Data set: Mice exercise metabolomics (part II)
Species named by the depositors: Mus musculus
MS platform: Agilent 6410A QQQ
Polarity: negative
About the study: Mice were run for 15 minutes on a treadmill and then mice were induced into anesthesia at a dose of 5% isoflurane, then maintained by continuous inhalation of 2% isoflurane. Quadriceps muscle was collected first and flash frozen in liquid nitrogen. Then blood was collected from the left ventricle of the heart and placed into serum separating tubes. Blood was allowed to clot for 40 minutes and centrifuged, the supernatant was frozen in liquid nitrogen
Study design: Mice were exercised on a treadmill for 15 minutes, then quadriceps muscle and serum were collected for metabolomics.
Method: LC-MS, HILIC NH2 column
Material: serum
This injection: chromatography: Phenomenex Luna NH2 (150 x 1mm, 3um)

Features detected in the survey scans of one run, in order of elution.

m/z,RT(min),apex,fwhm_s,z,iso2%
635.365,1.74,7.5e2,5,-,-
781.474,1.74,7.4e2,5,-,-
663.356,1.74,7.3e2,12,-,-
192.077,1.76,1.7e3,22,-,-
345.102,1.76,1.6e3,9,-,-
361.198,1.76,1.5e3,10,-,-
331.119,1.76,1.5e3,4,-,-
514.308,1.76,1.2e3,12,-,-
205.063,1.76,1.1e3,7,-,-
391.221,1.76,1.0e3,11,-,-
529.286,1.76,9.3e2,10,-,-
197.004,1.76,9.2e2,14,-,-
388.145,1.76,8.2e2,5,-,-
485.262,1.76,7.5e2,19,-,-
429.223,1.76,7.4e2,10,-,-
555.296,1.76,7.3e2,11,-,-
261.135,1.77,1.4e3,9,-,-
341.118,1.77,1.2e3,11,-,-
377.196,1.77,1.1e3,12,-,-
404.240,1.77,1.0e3,9,-,-
477.282,1.77,9.6e2,6,-,-
194.067,1.77,9.4e2,8,-,-
545.288,1.77,9.0e2,13,-,-
156.995,1.77,8.9e2,5,-,-
597.357,1.77,8.7e2,9,-,-
195.050,1.77,8.6e2,18,-,-
488.281,1.77,7.8e2,6,-,-
192.910,1.77,7.6e2,13,-,-
202.062,1.79,1.4e3,11,-,-
372.122,1.79,1.3e3,9,-,-
231.091,1.79,1.1e3,13,-,-
224.174,1.79,9.4e2,11,-,-
363.206,1.79,8.7e2,11,-,-
623.372,1.79,8.6e2,10,-,-
320.171,1.79,8.4e2,7,-,-
621.353,1.79,8.3e2,11,-,-
472.265,1.79,8.2e2,11,-,-
325.029,1.81,1.8e3,8,-,-
156.958,1.81,1.7e3,49,-,-
138.949,1.81,1.7e3,22,-,-
